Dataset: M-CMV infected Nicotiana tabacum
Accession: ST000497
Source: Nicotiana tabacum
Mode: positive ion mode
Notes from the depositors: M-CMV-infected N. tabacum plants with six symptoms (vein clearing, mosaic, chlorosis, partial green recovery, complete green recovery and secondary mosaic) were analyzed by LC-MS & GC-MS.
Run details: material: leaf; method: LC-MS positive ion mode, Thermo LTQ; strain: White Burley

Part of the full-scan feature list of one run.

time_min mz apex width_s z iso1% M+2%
5.54 814.8 1.2e4 10 - - -
5.54 790.9 1.1e4 5 - - -
5.54 427.5 9.0e3 9 - - -
5.54 426.2 8.9e3 5 - - -
5.55 935.0 4.0e4 3 - - -
5.55 972.7 1.9e4 4 - - -
5.55 520.6 1.6e4 5 1 37 -
5.55 625.9 1.6e4 4 - - -
5.55 984.9 1.3e4 3 - - -
5.55 604.7 1.1e4 4 - - -
5.55 617.8 9.6e3 8 - - -
5.55 848.8 1.3e4 6 - - -
5.55 840.6 1.2e4 3 - - -
5.55 811.7 1.1e4 9 - - -
5.56 730.3 4.0e4 8 1 51 -
5.56 936.4 2.6e4 9 - - -
5.56 980.5 2.1e4 7 - - -
5.56 785.7 2.1e4 4 1 61 -
5.56 973.3 1.5e4 5 - - -
5.56 746.9 1.3e4 3 - - -
5.56 399.5 1.1e4 6 - - -
5.56 394.8 1.1e4 2 - - -
5.56 430.6 9.5e3 12 - - -
5.57 899.8 1.5e4 3 - - -
5.57 895.7 1.3e4 7 - - -
5.57 604.0 1.1e4 4 - - -
5.57 421.9 9.2e3 3 - - -
5.58 904.8 4.6e4 17 - - -
5.58 672.8 2.5e4 7 - - -
5.58 677.9 1.1e4 8 - - -
5.58 662.5 1.1e4 7 - - -
5.58 967.8 1.1e4 5 - - -
5.58 945.9 9.4e3 4 - - -
5.58 984.3 9.0e3 4 - - -
5.58 659.7 8.8e3 2 - - -
5.58 325.5 3.7e4 2 - - -
5.58 902.7 3.0e4 9 - - -
5.58 884.1 3.0e4 5 - - -
5.58 320.3 2.6e4 2 - - -
5.58 827.0 1.9e4 2 - - -
